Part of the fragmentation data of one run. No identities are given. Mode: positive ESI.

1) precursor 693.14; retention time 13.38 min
97.20 (75), 125.22 (123), 173.54 (125), 203.33 (109), 227.35 (71), 259.41 (499), 311.57 (999), 312.57 (192), 495.86 (523), 496.86 (262)

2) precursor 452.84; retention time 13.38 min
89.15 (478), 133.22 (382), 151.25 (52), 177.29 (65), 195.32 (46), 239.39 (999), 240.39 (82), 435.80 (43), 452.84 (43)

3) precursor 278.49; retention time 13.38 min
151.21 (306), 166.25 (723), 219.27 (51), 278.49 (999)

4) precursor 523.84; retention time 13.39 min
109.21 (169), 427.71 (156), 437.70 (348), 438.71 (171), 455.73 (999), 456.73 (555), 473.76 (407), 474.76 (197), 523.84 (402), 523.88 (254)

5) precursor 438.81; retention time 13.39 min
89.15 (451), 130.22 (40), 133.22 (409), 177.29 (72), 239.39 (999), 240.39 (78), 421.77 (53)

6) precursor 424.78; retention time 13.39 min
89.15 (554), 133.22 (474), 151.25 (63), 177.29 (96), 195.32 (81), 239.39 (999), 240.39 (89), 343.47 (62), 407.74 (95), 424.70 (59)

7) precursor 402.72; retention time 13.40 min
95.18 (131), 109.21 (116), 293.54 (286), 303.53 (396), 321.56 (795), 322.57 (168), 339.59 (999), 340.59 (169), 353.62 (416), 354.62 (98)

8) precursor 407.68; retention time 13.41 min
81.15 (20), 89.15 (159), 95.18 (36), 109.21 (18), 121.22 (18), 133.22 (94), 151.25 (20), 173.54 (42), 195.32 (313), 407.68 (999)

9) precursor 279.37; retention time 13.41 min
149.17 (16), 151.21 (78), 152.22 (76), 166.25 (193), 167.26 (179), 201.25 (113), 219.27 (334), 279.37 (999), 279.49 (434)

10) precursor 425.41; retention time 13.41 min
89.15 (149), 133.22 (127), 173.54 (86), 239.39 (190), 240.39 (175), 343.47 (157), 384.54 (62), 408.74 (54), 425.41 (999), 425.71 (141)

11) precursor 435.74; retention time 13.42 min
89.15 (493), 133.22 (408), 151.25 (47), 177.29 (72), 195.32 (40), 239.39 (999), 421.77 (63)

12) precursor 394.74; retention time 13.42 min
89.15 (463), 107.18 (44), 130.22 (46), 133.22 (314), 151.25 (63), 177.29 (62), 195.32 (999), 196.32 (74)

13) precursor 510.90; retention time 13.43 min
89.15 (170), 109.21 (124), 133.22 (109), 173.54 (200), 255.49 (999), 256.49 (206), 283.46 (86), 457.73 (73), 510.86 (132), 511.02 (92)

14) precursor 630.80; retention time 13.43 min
114.19 (103), 223.28 (209), 225.27 (145), 285.29 (171), 299.36 (339), 355.42 (999), 356.42 (297), 359.38 (133), 371.47 (187), 429.51 (169)

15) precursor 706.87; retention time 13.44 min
91.15 (295), 223.29 (415), 285.29 (389), 299.36 (381), 345.32 (298), 355.42 (550), 357.41 (431), 359.39 (999), 360.39 (360), 415.45 (723)

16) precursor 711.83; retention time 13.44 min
149.24 (31), 173.54 (80), 173.55 (101), 403.53 (34), 497.80 (39), 620.12 (31), 694.81 (35), 711.83 (999), 712.07 (91), 712.13 (248)

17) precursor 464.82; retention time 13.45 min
69.14 (132), 89.15 (181), 109.21 (177), 171.31 (953), 173.54 (144), 173.55 (180), 201.31 (999), 275.42 (216), 464.77 (203), 464.80 (614)

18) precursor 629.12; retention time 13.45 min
89.15 (403), 133.22 (387), 173.54 (512), 223.28 (233), 299.36 (277), 355.42 (999), 371.47 (189), 415.67 (216), 416.67 (244), 429.51 (205)

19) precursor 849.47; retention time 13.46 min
89.15 (292), 133.22 (252), 173.53 (134), 173.54 (999), 173.55 (205), 177.29 (241), 209.32 (114), 636.01 (203), 715.68 (120), 719.76 (128)

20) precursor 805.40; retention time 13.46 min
87.13 (117), 89.15 (889), 133.22 (999), 173.54 (469), 177.29 (444), 283.46 (85), 547.88 (81), 591.95 (720), 592.95 (539), 805.40 (686)

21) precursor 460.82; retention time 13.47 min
69.14 (508), 83.17 (575), 95.18 (705), 109.21 (643), 121.22 (647), 133.23 (567), 171.31 (744), 173.54 (810), 241.38 (999), 460.77 (503)

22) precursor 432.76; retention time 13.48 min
97.20 (334), 125.22 (385), 203.33 (999), 204.33 (778), 217.36 (351), 246.42 (344), 259.45 (384), 260.45 (584), 299.52 (736), 402.69 (717)

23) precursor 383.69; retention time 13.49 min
69.14 (665), 83.17 (384), 95.18 (456), 97.20 (415), 109.21 (547), 123.24 (469), 137.23 (361), 155.26 (512), 305.59 (665), 333.61 (999)

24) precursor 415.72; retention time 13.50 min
81.15 (612), 95.18 (999), 97.20 (599), 109.21 (442), 125.22 (598), 203.33 (921), 321.60 (466), 335.59 (711), 353.62 (503), 367.65 (799)

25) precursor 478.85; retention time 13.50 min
121.22 (57), 139.25 (52), 168.20 (62), 243.40 (999), 244.40 (111), 313.55 (90), 317.51 (118), 383.69 (64), 478.80 (117), 478.83 (112)

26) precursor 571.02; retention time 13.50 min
89.15 (999), 90.15 (193), 133.22 (911), 134.22 (193), 173.54 (194), 177.29 (282), 371.60 (579), 372.60 (621), 373.60 (161), 554.98 (137)

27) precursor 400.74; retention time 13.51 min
69.14 (366), 95.18 (390), 109.21 (358), 123.24 (333), 155.26 (396), 305.59 (455), 333.61 (999), 351.64 (404), 369.67 (441), 400.71 (355)

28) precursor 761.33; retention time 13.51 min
87.13 (98), 89.15 (778), 130.22 (124), 133.22 (999), 173.54 (114), 177.29 (320), 221.36 (79), 547.88 (989), 548.88 (298), 761.33 (736)

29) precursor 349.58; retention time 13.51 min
89.15 (323), 125.22 (238), 151.25 (460), 163.24 (387), 191.30 (472), 203.33 (288), 231.39 (281), 261.44 (710), 317.53 (999), 349.58 (378)

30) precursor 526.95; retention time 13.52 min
71.16 (52), 89.15 (823), 130.22 (82), 133.22 (787), 177.29 (218), 327.53 (999), 328.53 (215), 509.91 (229), 510.91 (109), 526.95 (195)

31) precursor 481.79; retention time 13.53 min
71.16 (64), 89.15 (813), 133.22 (605), 177.29 (209), 239.39 (51), 283.46 (999), 421.71 (276), 422.71 (64), 465.84 (290), 481.79 (961)

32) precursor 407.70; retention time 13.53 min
69.14 (151), 83.17 (59), 89.15 (270), 133.22 (168), 195.32 (555), 199.31 (92), 237.36 (74), 265.42 (81), 281.43 (65), 407.68 (999)

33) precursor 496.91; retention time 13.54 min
89.15 (703), 133.22 (463), 163.24 (96), 173.54 (63), 177.29 (171), 239.39 (51), 283.46 (999), 284.46 (149), 299.52 (65), 496.91 (62)

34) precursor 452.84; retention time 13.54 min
89.15 (588), 133.22 (430), 151.25 (60), 177.29 (100), 195.32 (68), 239.39 (999), 240.39 (100), 407.74 (52)

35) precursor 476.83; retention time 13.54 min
95.18 (164), 109.21 (124), 117.17 (985), 171.31 (999), 241.42 (559), 271.46 (818), 339.63 (499), 381.68 (833), 382.68 (237), 476.81 (136)

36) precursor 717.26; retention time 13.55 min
87.13 (104), 89.15 (999), 130.22 (94), 133.22 (993), 134.22 (62), 177.29 (304), 221.36 (69), 503.81 (719), 504.81 (256), 717.26 (460)

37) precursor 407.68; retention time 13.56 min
69.14 (59), 71.16 (48), 89.15 (412), 95.18 (54), 109.21 (49), 133.22 (237), 151.25 (40), 195.32 (834), 199.31 (48), 407.68 (999)

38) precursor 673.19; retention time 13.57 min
87.13 (73), 89.15 (999), 130.22 (100), 133.22 (959), 134.22 (52), 177.29 (301), 221.36 (67), 459.74 (842), 460.74 (213), 673.19 (463)

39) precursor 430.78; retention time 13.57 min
95.18 (499), 109.21 (377), 167.24 (376), 201.35 (384), 321.60 (337), 331.59 (509), 335.63 (735), 349.62 (454), 363.65 (465), 381.68 (999)

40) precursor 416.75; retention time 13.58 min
81.15 (287), 95.18 (335), 109.21 (331), 289.54 (294), 307.57 (335), 317.56 (718), 321.60 (572), 335.59 (999), 353.62 (582), 367.65 (716)

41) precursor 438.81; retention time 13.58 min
71.16 (44), 89.15 (580), 130.22 (62), 133.22 (492), 151.25 (49), 177.29 (94), 239.39 (999), 240.39 (71), 421.77 (208), 422.77 (44)

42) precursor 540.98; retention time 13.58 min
89.15 (772), 133.22 (771), 134.22 (62), 173.55 (45), 177.29 (183), 283.46 (40), 327.53 (999), 328.53 (202), 523.94 (45), 540.98 (130)

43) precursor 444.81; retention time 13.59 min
69.14 (430), 81.15 (427), 95.18 (495), 109.21 (758), 123.24 (568), 345.62 (468), 349.66 (642), 377.68 (515), 395.71 (857), 444.78 (999)

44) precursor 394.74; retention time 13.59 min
71.16 (99), 89.15 (694), 130.22 (66), 133.22 (390), 151.25 (81), 177.29 (82), 195.32 (999), 196.32 (68), 377.70 (366), 378.70 (83)

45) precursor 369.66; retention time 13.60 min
114.20 (183), 173.54 (153), 221.37 (127), 282.56 (131), 310.62 (141), 319.58 (494), 320.58 (118), 324.65 (122), 369.66 (281), 369.79 (999)

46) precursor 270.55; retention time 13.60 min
57.13 (267), 71.16 (330), 158.31 (311), 158.35 (52), 173.55 (70), 199.38 (34), 230.48 (103), 253.37 (24), 270.55 (999), 270.58 (537)

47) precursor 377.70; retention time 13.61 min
71.16 (295), 85.19 (156), 89.15 (999), 117.17 (143), 133.22 (436), 151.25 (225), 179.27 (143), 195.32 (680), 213.40 (149), 227.43 (180)

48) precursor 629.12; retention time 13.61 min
87.13 (49), 89.15 (999), 130.22 (95), 133.22 (953), 177.29 (305), 327.53 (51), 371.60 (62), 415.67 (854), 416.67 (177), 629.12 (409)

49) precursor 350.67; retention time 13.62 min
71.16 (216), 85.19 (126), 89.15 (999), 107.18 (44), 130.22 (46), 133.22 (274), 151.25 (974), 152.25 (53), 333.63 (329), 334.63 (75)

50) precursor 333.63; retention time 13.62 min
71.16 (300), 85.19 (176), 89.15 (999), 107.18 (43), 130.22 (60), 133.22 (221), 151.25 (499)

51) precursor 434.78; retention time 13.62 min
89.15 (43), 121.22 (53), 139.25 (75), 143.21 (55), 217.36 (56), 229.37 (47), 243.40 (999), 244.40 (102), 273.44 (217), 285.49 (93)

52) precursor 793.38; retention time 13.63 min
173.55 (555), 199.38 (451), 227.40 (999), 340.60 (723), 453.79 (746), 454.80 (334), 566.99 (685), 567.99 (320), 680.18 (575), 681.19 (604)

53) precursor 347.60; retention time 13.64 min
71.16 (165), 81.15 (77), 85.19 (107), 89.15 (876), 95.18 (111), 130.22 (65), 133.22 (234), 151.25 (999), 173.54 (236), 333.63 (306)

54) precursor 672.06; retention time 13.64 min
87.13 (72), 89.15 (999), 133.22 (986), 177.29 (329), 221.36 (61), 415.67 (49), 459.74 (915), 672.06 (134)

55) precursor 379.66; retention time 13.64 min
69.14 (94), 89.15 (636), 133.22 (282), 173.54 (107), 195.32 (999), 263.46 (419), 319.58 (465), 347.60 (992), 348.61 (173), 363.67 (106)

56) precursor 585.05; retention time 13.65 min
89.15 (883), 130.22 (87), 133.22 (785), 134.22 (52), 173.54 (55), 177.29 (253), 283.46 (57), 371.60 (999), 372.60 (219), 585.05 (266)

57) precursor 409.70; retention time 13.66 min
69.14 (107), 89.15 (541), 90.15 (102), 133.22 (334), 173.54 (112), 173.55 (121), 195.32 (999), 196.32 (522), 277.45 (136), 409.70 (889)

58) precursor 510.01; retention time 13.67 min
173.54 (383), 254.50 (786), 254.52 (268), 255.50 (832), 272.55 (356), 282.56 (614), 282.58 (262), 283.46 (264), 283.56 (999), 300.61 (290)

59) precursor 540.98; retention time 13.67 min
89.15 (726), 130.22 (79), 133.22 (757), 134.22 (47), 177.29 (199), 239.39 (42), 283.46 (50), 327.53 (999), 328.53 (199), 540.98 (139)

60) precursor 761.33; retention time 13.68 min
87.13 (98), 89.15 (846), 133.22 (988), 173.54 (123), 173.55 (182), 177.29 (352), 221.36 (112), 547.88 (999), 548.88 (299), 761.33 (968)

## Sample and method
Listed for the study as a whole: Synechococcus, environmental samples
Mass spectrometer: Orbitrap ID-X
Method: Orbitrap ID-X, positive mode, MS2
Extract: PPL solid-phase extraction
Title: DOM Interlab-LCMS 2021 - lab13
Tags: DOM, Interlab study
